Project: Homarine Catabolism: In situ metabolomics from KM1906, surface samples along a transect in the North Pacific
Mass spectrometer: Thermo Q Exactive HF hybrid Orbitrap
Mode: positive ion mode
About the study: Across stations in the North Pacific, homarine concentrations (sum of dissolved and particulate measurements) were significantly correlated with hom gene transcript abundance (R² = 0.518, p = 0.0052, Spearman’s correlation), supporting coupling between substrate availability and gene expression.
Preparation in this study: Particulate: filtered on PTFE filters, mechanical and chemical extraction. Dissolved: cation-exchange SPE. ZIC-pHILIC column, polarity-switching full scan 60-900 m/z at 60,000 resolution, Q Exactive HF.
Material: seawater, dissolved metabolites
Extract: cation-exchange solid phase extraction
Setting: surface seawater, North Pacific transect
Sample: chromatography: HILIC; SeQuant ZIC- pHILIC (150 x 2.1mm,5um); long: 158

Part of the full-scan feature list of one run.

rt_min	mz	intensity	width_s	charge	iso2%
12.23	413.872	1.8e4	8	-	-
12.23	314.887	1.8e4	50	-	-
12.23	253.946	1.7e4	42	-	-
12.23	115.051	1.6e4	88	-	-
12.23	178.009	1.6e4	18	-	-
12.23	460.855	1.5e4	10	-	-
12.23	319.930	1.4e4	7	-	-
12.24	395.920	3.7e4	53	-	-
12.24	475.894	2.3e4	32	-	-
12.24	334.090	2.0e4	53	-	-
12.24	170.118	1.5e4	8	-	-
12.26	202.934	1.7e4	25	-	-
12.28	216.096	4.0e4	9	-	-
12.28	230.175	1.4e4	42	-	-
12.29	447.347	1.4e4	17	-	-
12.31	101.060	2.2e4	52	-	-
12.31	72.045	1.7e4	33	-	-
12.31	333.056	1.5e4	13	-	-
12.31	369.135	1.4e4	11	-	-
12.31	164.982	1.4e4	20	-	-
12.32	66.035	1.7e4	58	-	-
12.35	97.017	1.4e4	29	-	-
12.37	545.111	2.8e4	11	-	-
12.37	106.052	1.5e4	9	-	-
12.39	460.125	2.4e4	16	-	-
12.39	505.093	1.8e4	13	-	-
12.39	459.095	1.5e4	15	-	-
12.39	185.117	1.5e4	16	-	-
12.39	115.087	1.5e4	11	-	-
12.40	629.093	2.5e4	10	-	-
12.40	495.116	2.4e4	11	-	-
12.40	125.082	1.8e4	30	-	-
12.40	241.060	1.7e4	66	-	-
12.40	435.105	1.5e4	13	-	-
12.40	155.118	1.4e4	11	-	-
12.42	433.104	6.0e4	10	-	-
12.42	398.125	3.6e4	18	-	-
12.42	115.076	2.0e4	122	-	-
12.42	124.041	1.6e4	17	-	-
12.42	329.280	1.4e4	62	-	-
12.43	374.195	4.6e4	14	-	-
12.43	189.060	2.6e4	16	-	-
12.43	418.160	2.3e4	11	-	-
12.43	89.060	1.6e4	20	-	-
12.43	109.065	1.5e4	50	-	-
12.45	400.222	5.2e4	14	-	-
12.45	726.348	4.4e4	11	-	-
12.45	337.153	4.4e4	12	-	-
12.45	462.124	3.6e4	13	-	-
12.45	477.105	2.7e4	19	-	-
12.45	755.045	2.1e4	16	-	-
12.45	537.146	2.1e4	13	-	-
12.45	360.181	1.7e4	59	-	-
12.45	121.076	1.6e4	26	-	-
12.45	127.112	1.5e4	5	-	-
12.47	730.299	5.6e4	10	-	-
12.47	649.109	3.9e4	14	-	-
12.47	392.116	2.0e4	15	-	-
12.47	399.347	1.8e4	18	-	-
12.47	416.374	1.7e4	17	-	-
12.47	627.146	1.6e4	10	-	-
12.48	588.234	6.4e4	14	-	-
12.48	543.162	6.2e4	10	-	-
12.48	515.163	5.0e4	10	-	-
12.48	264.007	3.3e4	16	-	-
12.48	481.120	2.2e4	17	-	-
12.48	370.184	2.2e4	16	-	-
12.48	815.284	1.8e4	16	-	-
12.48	665.213	1.7e4	6	-	-
12.48	329.979	1.6e4	11	-	-
12.48	122.060	1.4e4	23	-	-
12.50	375.139	4.0e4	15	-	-
12.50	455.124	2.5e4	15	-	-
12.50	89.042	2.4e4	15	-	-
12.50	396.395	1.8e4	67	-	-
12.50	202.180	1.8e4	32	-	-
12.50	222.981	1.7e4	6	-	-
12.50	499.186	1.4e4	7	-	-
12.51	162.998	1.9e4	11	-	-
12.51	102.046	1.7e4	9	-	-
12.51	98.061	1.6e4	52	-	-
12.53	333.039	3.9e4	11	-	-
12.53	357.099	2.0e4	30	-	-
12.53	136.062	2.0e4	28	-	-
12.53	436.343	1.4e4	29	-	-
12.54	311.057	5.3e4	10	-	-
12.54	226.048	2.1e4	16	-	-
12.54	208.050	1.8e4	12	-	-
12.54	227.279	1.8e4	85	-	-
12.54	166.050	1.7e4	18	-	-
12.54	455.086	1.6e4	13	-	-
12.54	272.143	1.6e4	10	-	-
12.56	243.060	6.1e4	11	-	-
12.56	228.998	5.7e4	19	-	-
12.56	544.214	4.2e4	12	-	-
12.56	265.041	3.9e4	11	-	-
12.56	224.014	3.6e4	14	-	-
12.56	202.033	3.5e4	13	-	-
12.56	593.134	2.9e4	11	-	-
12.56	346.066	2.3e4	7	-	-
12.56	520.176	2.3e4	10	-	-
12.56	570.147	2.0e4	7	-	-
12.56	178.123	1.7e4	149	-	-
12.56	548.165	1.7e4	9	-	-
12.56	212.165	1.4e4	26	-	-
12.56	121.101	1.4e4	7	-	-
12.56	204.979	1.4e4	10	-	-
12.56	227.082	1.4e4	9	-	-
12.57	242.025	2.2e4	14	-	-
12.57	67.042	2.0e4	22	-	-
12.57	92.071	1.8e4	61	-	-
12.57	353.266	1.4e4	19	-	-
12.59	361.029	1.5e4	7	-	-
12.61	252.046	1.9e4	17	-	-
12.61	159.065	1.8e4	77	-	-
12.61	383.010	1.6e4	7	-	-
12.62	139.075	1.7e4	23	-	-
12.62	139.050	1.5e4	8	-	-
12.62	194.007	1.5e4	8	-	-
12.64	172.025	3.7e4	14	-	-
12.64	147.081	1.4e4	31	-	-
12.65	190.057	4.5e4	13	-	-
12.65	215.988	2.5e4	13	-	-
12.65	236.039	2.1e4	13	-	-
12.65	232.969	2.0e4	12	-	-
12.65	340.349	1.9e4	114	-	-
12.65	412.942	1.6e4	9	-	-
12.65	174.113	1.5e4	60	-	-
12.67	258.021	3.2e4	15	-	-
12.67	278.969	2.8e4	8	-	-
12.67	293.031	2.3e4	16	-	-
12.67	273.986	2.1e4	15	-	-
12.67	252.004	1.6e4	8	-	-
12.67	381.298	1.6e4	14	-	-
12.68	140.126	1.6e4	48	-	-
12.68	86.097	1.6e4	9	-	-
12.68	144.081	1.6e4	20	-	-
12.68	572.912	1.5e4	7	-	-
12.68	117.066	1.4e4	17	-	-
12.68	218.991	1.4e4	11	-	-
12.70	155.118	1.7e4	34	-	-
12.70	109.076	1.7e4	104	-	-
12.70	280.163	1.5e4	9	-	-
12.71	209.154	1.6e4	16	-	-
12.73	235.081	1.7e4	61	-	-
12.73	169.086	1.5e4	53	-	-
12.73	111.081	1.5e4	25	-	-
12.73	143.040	1.4e4	8	-	-
12.75	60.058	5.0e4	22	-	-
12.76	212.056	2.4e4	9	-	-
12.81	96.958	6.8e4	100	-	-
12.81	315.921	3.7e4	64	-	-
12.81	314.887	2.1e4	37	-	-
12.81	126.053	1.7e4	18	-	-
12.81	397.020	1.4e4	16	-	-
12.81	288.290	1.4e4	28	-	-
12.82	438.830	2.1e4	41	-	-
12.82	185.117	1.8e4	22	-	-
12.82	353.936	1.6e4	65	-	-
12.82	302.882	1.4e4	17	-	-
12.82	404.859	1.4e4	12	-	-
12.84	383.877	1.8e4	95	-	-
12.84	360.181	1.8e4	20	-	-
12.84	620.781	1.6e4	8	-	-
12.84	173.081	1.5e4	8	-	-
12.86	378.863	4.8e4	42	-	-
12.86	600.850	1.6e4	6	-	-
12.86	215.164	1.5e4	15	-	-
12.86	280.163	1.5e4	20	-	-
12.86	300.928	1.5e4	11	-	-
12.87	240.919	6.5e4	68	-	-
12.87	275.928	4.6e4	51	-	-
12.87	338.870	3.3e4	65	-	-
12.87	274.894	3.2e4	42	-	-
12.87	353.906	2.7e4	52	-	-
12.87	452.881	2.3e4	74	-	-
12.87	380.859	2.1e4	14	-	-
12.87	574.854	1.9e4	47	-	-
12.87	322.867	1.8e4	67	-	-
12.87	294.877	1.5e4	23	-	-
12.87	298.910	1.5e4	41	-	-
12.87	252.046	1.5e4	9	-	-
12.89	375.887	2.1e4	44	-	-
12.89	166.065	1.9e4	114	-	-
12.89	318.896	1.8e4	38	-	-
12.89	112.095	1.6e4	53	-	-
12.89	547.916	1.4e4	14	-	-
12.89	560.813	1.4e4	7	-	-
12.90	100.040	1.7e4	42	-	-
12.90	168.123	1.6e4	12	-	-
12.92	280.900	2.9e4	45	-	-
12.92	212.033	1.7e4	38	-	-
12.92	188.128	1.5e4	18	-	-
12.92	314.147	1.4e4	13	-	-
12.93	482.837	2.6e4	14	-	-
12.93	106.066	2.3e4	23	-	-
12.93	357.880	2.2e4	63	-	-
12.93	107.061	2.0e4	25	-	-
12.93	358.877	2.0e4	41	-	-
12.93	202.180	1.5e4	49	-	-
12.93	139.050	1.4e4	20	-	-
12.95	279.903	3.0e4	63	-	-
12.95	110.060	1.6e4	37	-	-
12.97	86.097	1.9e4	36	-	-
12.97	171.102	1.6e4	8	-	-
12.97	358.202	1.5e4	51	-	-
12.97	164.921	1.4e4	13	-	-
12.98	186.944	2.7e4	73	-	-
12.98	296.918	1.9e4	41	-	-
12.98	261.144	1.9e4	11	-	-
12.98	149.117	1.8e4	41	-	-
12.98	144.081	1.8e4	9	-	-
12.98	124.041	1.7e4	35	-	-
12.98	301.885	1.6e4	38	-	-
13.00	477.869	2.2e4	76	-	-
13.00	202.934	2.1e4	76	-	-
13.00	166.050	1.8e4	167	-	-
13.00	181.011	1.8e4	32	-	-
13.00	560.814	1.5e4	11	-	-
13.00	202.144	1.4e4	34	-	-
13.01	333.056	1.8e4	57	-	-
13.01	71.050	1.6e4	99	-	-
13.03	480.862	2.1e4	66	-	-
13.03	278.995	1.6e4	47	-	-
13.03	115.051	1.5e4	57	-	-
13.04	77.039	3.7e4	55	-	-
13.04	106.972	2.5e4	93	-	-
13.04	122.060	1.8e4	18	-	-
13.06	129.957	1.9e4	58	-	-
13.06	300.977	1.9e4	68	-	-
13.06	209.154	1.7e4	77	-	-
13.06	109.065	1.5e4	23	-	-
13.06	327.078	1.5e4	9	-	-
13.06	173.081	1.5e4	13	-	-
13.06	170.154	1.5e4	30	-	-
13.07	159.065	1.5e4	18	-	-
13.07	334.090	1.4e4	9	-	-
13.09	117.066	1.7e4	19	-	-
13.09	343.154	1.4e4	25	-	-
13.11	219.936	1.6e4	51	-	-
13.11	121.076	1.6e4	42	-	-
13.11	73.040	1.5e4	25	-	-
13.12	102.067	1.7e4	43	-	-
13.14	268.893	4.4e4	70	-	-
13.14	369.135	1.4e4	29	-	-
13.15	227.278	1.7e4	34	-	-
13.17	401.887	6.5e4	93	-	-
13.17	469.939	5.4e4	93	-	-
13.17	120.973	2.3e4	94	-	-
13.17	127.112	1.8e4	37	-	-
13.17	416.862	1.7e4	43	-	-
13.17	393.958	1.6e4	36	-	-
13.17	230.175	1.4e4	33	-	-
13.17	123.081	1.4e4	8	-	-
13.18	170.154	1.6e4	19	-	-
13.20	93.045	2.1e4	123	-	-
13.20	135.067	1.5e4	7	-	-
13.20	111.081	1.5e4	12	-	-
13.20	144.081	1.5e4	13	-	-
13.20	133.134	1.5e4	27	-	-
13.22	479.864	2.8e4	87	-	-
13.22	416.847	2.6e4	40	-	-
13.22	620.781	2.0e4	22	-	-
13.22	299.943	1.5e4	38	-	-
13.22	229.199	1.4e4	38	-	-
13.23	399.891	6.5e4	91	-	-
13.23	556.843	2.6e4	36	-	-
13.23	460.855	1.9e4	65	-	-
13.23	272.143	1.7e4	35	-	-
13.23	360.181	1.6e4	43	-	-
13.23	468.943	1.4e4	26	-	-
13.25	136.950	4.1e4	88	-	-
13.25	395.920	3.6e4	96	-	-
13.25	476.891	2.5e4	33	-	-
13.25	183.102	2.0e4	99	-	-
13.25	316.955	1.9e4	39	-	-
13.25	360.852	1.7e4	40	-	-
13.25	136.076	1.6e4	12	-	-
13.25	578.868	1.6e4	6	-	-
13.25	241.004	1.5e4	44	-	-
13.25	92.071	1.5e4	8	-	-
13.25	171.102	1.4e4	14	-	-
13.26	402.885	3.9e4	76	-	-
13.26	274.910	2.7e4	73	-	-
13.26	404.859	2.1e4	23	-	-
13.26	334.945	1.9e4	19	-	-
13.26	183.161	1.6e4	26	-	-
13.26	358.202	1.5e4	22	-	-
13.26	140.143	1.5e4	34	-	-
13.26	143.011	1.5e4	64	-	-
13.28	382.877	6.1e4	94	-	-
13.28	60.058	5.1e4	62	-	-
13.29	397.916	4.2e4	94	-	-
13.29	75.094	1.7e4	125	-	-
13.29	547.916	1.6e4	18	-	-
13.29	76.076	1.5e4	22	-	-
13.29	170.118	1.4e4	8	-	-
13.32	116.082	1.5e4	40	-	-
13.34	124.041	1.8e4	17	-	-
13.34	96.053	1.4e4	45	-	-
13.34	171.960	1.4e4	15	-	-
13.36	334.090	1.8e4	36	-	-
13.36	252.046	1.7e4	46	-	-
13.36	416.374	1.5e4	47	-	-
13.39	186.953	1.6e4	51	-	-
13.40	159.065	1.5e4	18	-	-
13.42	89.060	1.8e4	37	-	-
13.43	136.062	1.7e4	52	-	-
13.47	203.956	6.2e4	94	-	-
13.47	78.956	3.6e4	99	-	-
13.47	222.965	3.6e4	23	-	-
13.47	124.041	1.4e4	18	-	-
13.48	600.850	1.8e4	33	-	-
13.48	323.910	1.8e4	67	-	-
13.50	244.947	2.1e4	25	-	-
13.50	500.891	1.8e4	47	-	-
13.50	423.904	1.7e4	21	-	-
13.50	227.280	1.7e4	21	-	-
13.50	596.879	1.4e4	26	-	-
13.50	140.107	1.4e4	19	-	-
13.51	381.881	2.2e4	89	-	-
13.51	218.009	2.0e4	23	-	-
13.51	458.913	1.7e4	26	-	-
13.51	181.011	1.6e4	11	-	-
13.51	435.951	1.5e4	24	-	-
13.51	173.081	1.5e4	11	-	-
13.51	363.002	1.5e4	11	-	-
13.51	92.071	1.4e4	12	-	-
13.51	356.280	1.4e4	18	-	-
13.53	475.894	3.0e4	52	-	-
13.53	582.839	1.9e4	86	-	-
13.55	200.983	5.2e4	21	-	-
13.56	440.907	2.3e4	91	-	-
13.56	318.028	1.5e4	38	-	-
13.56	284.295	1.5e4	25	-	-
13.56	100.040	1.4e4	38	-	-
13.61	85.051	3.4e4	18	-	-
13.61	86.097	2.3e4	42	-	-
13.61	261.144	2.2e4	29	-	-
13.61	109.076	1.7e4	18	-	-
13.61	375.938	1.5e4	7	-	-
13.61	182.027	1.5e4	9	-	-
13.61	369.135	1.5e4	57	-	-
13.61	170.118	1.4e4	11	-	-
13.62	111.067	5.3e4	242	-	-
13.62	120.056	3.5e4	21	-	-
13.62	304.900	3.2e4	78	-	-
13.62	457.880	2.6e4	88	-	-
13.62	171.102	1.7e4	57	-	-
13.62	144.081	1.6e4	25	-	-
13.64	77.039	3.3e4	57	-	-
13.64	164.930	2.4e4	41	-	-
13.64	97.051	1.8e4	9	-	-
13.64	578.868	1.8e4	27	-	-
13.64	243.207	1.7e4	21	-	-
13.64	179.064	1.6e4	87	-	-
13.64	275.143	1.5e4	19	-	-
13.64	554.868	1.5e4	14	-	-
13.64	111.081	1.5e4	18	-	-
13.65	518.902	1.6e4	40	-	-
13.65	139.988	1.6e4	74	-	-
13.65	504.862	1.6e4	35	-	-
13.65	96.053	1.5e4	13	-	-
13.65	197.154	1.5e4	7	-	-
13.67	112.087	1.9e4	110	-	-
13.67	105.070	1.6e4	57	-	-
13.67	124.041	1.6e4	25	-	-
13.67	140.107	1.6e4	24	-	-
13.67	314.147	1.5e4	38	-	-
13.69	321.914	2.2e4	92	-	-
13.69	73.040	1.7e4	42	-	-
13.69	272.143	1.7e4	31	-	-
13.70	109.065	1.5e4	18	-	-
13.70	136.076	1.4e4	31	-	-
13.72	139.075	1.7e4	46	-	-
13.72	151.097	1.7e4	12	-	-
13.72	188.128	1.7e4	48	-	-
13.72	304.176	1.6e4	15	-	-
13.74	135.067	1.4e4	10	-	-
13.75	422.870	4.7e4	91	-	-
13.75	122.007	3.3e4	97	-	-
13.75	73.085	1.4e4	8	-	-
13.77	220.925	3.5e4	51	-	-
13.77	344.892	2.3e4	52	-	-
13.77	232.114	1.8e4	35	-	-
13.77	127.087	1.8e4	69	-	-
13.77	117.139	1.5e4	67	-	-
13.77	288.290	1.4e4	25	-	-
13.78	333.056	1.6e4	23	-	-
13.80	318.939	4.2e4	46	-	-
13.80	313.984	2.9e4	37	-	-
13.80	382.130	2.0e4	38	-	-
13.80	414.929	1.4e4	15	-	-
13.81	106.087	6.0e4	223	-	-
13.81	473.898	2.6e4	94	-	-
13.81	547.916	1.5e4	9	-	-
13.81	212.033	1.5e4	33	-	-
13.81	229.199	1.5e4	39	-	-
13.81	235.081	1.4e4	7	-	-
13.83	174.113	1.5e4	6	-	-
